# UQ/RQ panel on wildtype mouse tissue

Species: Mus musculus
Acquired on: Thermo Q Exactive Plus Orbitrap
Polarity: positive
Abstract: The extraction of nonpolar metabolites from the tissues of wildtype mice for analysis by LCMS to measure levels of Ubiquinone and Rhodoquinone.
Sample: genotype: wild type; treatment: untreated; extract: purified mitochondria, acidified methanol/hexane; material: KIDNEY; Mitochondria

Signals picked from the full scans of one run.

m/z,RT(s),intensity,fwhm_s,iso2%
600.507,586,4.2e5,17,-
785.595,586,3.2e5,15,-
749.530,586,3.8e6,37,-
763.611,586,1.8e5,17,-
766.538,587,1.1e7,85,-
795.608,587,2.2e5,15,-
607.507,587,1.7e5,17,-
796.609,587,2.3e5,5,-
797.428,587,2.1e5,1,-
836.551,587,1.1e6,1,-
838.560,588,2.7e5,1,-
770.532,588,1.7e5,1,-
838.544,588,3.0e5,4,-
836.530,589,1.4e6,15,-
838.562,590,2.8e5,2,-
884.542,590,2.6e5,12,-
883.536,590,4.1e5,17,-
830.424,590,3.5e5,7,56
856.423,591,3.0e5,8,-
937.453,591,1.9e5,10,-
905.590,592,1.9e5,3,-
626.522,592,3.2e5,94,-
864.436,592,1.7e5,13,-
901.559,592,2.3e5,37,-
941.484,593,2.3e5,12,-
625.518,593,6.6e5,93,-
840.442,593,1.8e5,9,-
838.545,593,2.5e5,2,-
866.455,595,2.9e5,14,-
788.629,597,5.7e5,6,-
905.613,598,2.8e5,7,-
906.630,599,2.1e5,3,-
905.588,599,2.5e5,2,-
964.530,601,2.0e5,3,-
830.566,601,7.6e5,4,-
892.530,601,1.8e5,3,-
940.531,601,1.8e5,3,-
856.597,601,3.3e5,4,-
762.494,601,1.6e6,3,-
756.551,601,9.0e5,4,-
